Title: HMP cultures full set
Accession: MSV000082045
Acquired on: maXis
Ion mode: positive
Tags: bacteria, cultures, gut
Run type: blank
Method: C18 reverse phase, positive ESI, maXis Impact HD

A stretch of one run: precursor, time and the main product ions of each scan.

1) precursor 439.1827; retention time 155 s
86.075 53
116.041 26
183.104 58
211.092 100
212.094 11
213.107 13
229.098 44
324.148 66
326.127 45
439.183 87

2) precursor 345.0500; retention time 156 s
86.054 24
110.016 100
116.013 41
165.979 9
178.045 34
223.045 50
229.041 63
230.043 8
251.026 76
252.029 12

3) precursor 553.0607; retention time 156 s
86.054 6
171.064 4
200.040 13
228.021 7
229.041 32
263.008 33
325.025 5
326.046 100
327.048 17
360.013 63

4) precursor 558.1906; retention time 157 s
126.023 2
171.106 4
199.095 3
263.073 32
264.076 5
360.103 100
361.105 21
362.108 2

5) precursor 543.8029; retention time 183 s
116.070 100
120.056 18
154.123 11
180.101 23
223.144 31
229.155 44
233.139 26
251.140 36
279.134 19
376.195 9

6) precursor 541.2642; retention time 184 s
116.070 20
152.069 23
154.123 24
180.101 78
195.151 17
223.144 100
224.147 15
251.139 89
279.134 53
376.189 20

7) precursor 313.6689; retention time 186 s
86.095 23
116.070 76
160.049 40
178.060 75
188.048 14
200.162 12
206.054 29
273.134 100
274.140 22
301.130 53

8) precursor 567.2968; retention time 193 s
84.043 27
120.078 29
154.121 26
180.102 59
182.119 27
229.152 55
245.114 100
251.171 33
279.169 55
307.159 25

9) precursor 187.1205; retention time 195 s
97.063 9
147.939 7
151.148 7
155.115 11
163.121 10
165.019 9
165.133 8
170.076 7
177.083 9
187.118 100

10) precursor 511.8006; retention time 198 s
142.085 36
213.085 9
230.113 96
231.115 20
254.211 100
255.213 17
337.226 8
365.215 10
401.281 11
429.273 18

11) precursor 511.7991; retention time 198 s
142.085 26
213.088 10
230.113 100
231.117 11
254.211 59
255.214 11
337.225 8
365.215 12
401.279 9
429.277 14

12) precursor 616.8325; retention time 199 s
180.101 100
199.108 31
223.181 21
227.103 32
251.176 55
279.172 83
280.174 29
307.166 36
344.180 46
445.242 14

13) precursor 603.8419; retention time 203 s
136.077 29
154.121 39
182.117 23
227.102 42
229.157 21
230.111 42
281.190 28
344.179 100
455.267 25
583.322 60

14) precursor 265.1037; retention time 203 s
99.087 11
110.023 9
145.097 9
153.056 10
162.002 10
178.122 9
210.115 44
229.099 10
231.174 8
265.104 100

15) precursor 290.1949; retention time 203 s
100.038 80
101.042 10
116.070 16
118.048 16
142.048 10
160.059 14
178.069 100
223.157 11
288.291 10
290.194 32

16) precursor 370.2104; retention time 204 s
160.050 20
178.059 54
183.149 15
188.044 19
206.054 32
229.153 48
273.133 100
301.130 54
302.131 14
368.327 20

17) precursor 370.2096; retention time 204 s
160.048 16
178.059 56
183.151 16
188.045 15
206.056 44
229.154 82
273.135 100
301.126 37
302.134 28
368.336 19

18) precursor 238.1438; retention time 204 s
108.083 6
136.114 9
148.074 12
150.130 4
162.098 4
163.123 3
166.087 3
178.122 60
184.991 4
238.145 100

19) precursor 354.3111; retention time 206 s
109.099 3
115.086 12
171.067 2
183.172 3
188.148 3
240.232 31
241.237 7
260.152 4
352.185 3
354.313 100

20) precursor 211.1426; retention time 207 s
86.096 10
98.065 13
105.012 8
125.985 7
138.125 14
154.125 8
183.146 12
195.135 11
201.082 8
211.142 100

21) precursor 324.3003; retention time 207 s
85.077 14
127.036 8
182.078 7
183.172 7
201.082 7
219.087 6
240.232 45
241.231 9
244.125 6
324.301 100

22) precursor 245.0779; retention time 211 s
120.079 3
121.077 2
129.124 2
149.019 2
154.072 2
157.888 2
161.071 2
214.063 2
226.174 2
245.078 100

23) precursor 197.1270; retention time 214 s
82.065 11
98.061 9
115.073 6
146.046 9
151.142 10
169.134 6
174.970 17
175.993 7
181.150 7
197.129 100

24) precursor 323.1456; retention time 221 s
84.080 9
97.099 8
147.074 11
148.997 8
204.803 11
238.996 8
252.129 7
266.185 9
301.221 7
323.146 100

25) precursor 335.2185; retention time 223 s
123.048 11
136.076 97
147.045 9
154.131 12
165.053 42
182.081 100
191.135 8
332.167 10
333.197 17
335.220 64

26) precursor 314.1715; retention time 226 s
86.095 10
113.985 8
173.041 8
188.070 20
189.071 21
200.094 8
221.052 8
221.158 8
280.760 10
314.176 100

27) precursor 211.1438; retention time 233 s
86.096 30
102.972 6
126.079 6
126.124 5
154.015 7
179.003 8
183.151 5
186.962 7
189.081 7
211.145 100

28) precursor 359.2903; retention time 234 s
103.080 3
110.057 4
116.072 4
128.071 14
130.089 5
142.085 16
226.213 4
240.232 68
241.238 10
359.292 100

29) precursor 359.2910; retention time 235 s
81.063 6
98.001 5
128.072 6
130.085 16
142.084 11
160.096 8
240.232 100
241.234 8
276.135 6
359.289 97

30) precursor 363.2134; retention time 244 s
85.068 7
116.071 10
179.000 6
204.127 7
218.023 10
268.093 8
305.133 9
338.912 16
361.164 7
363.214 100
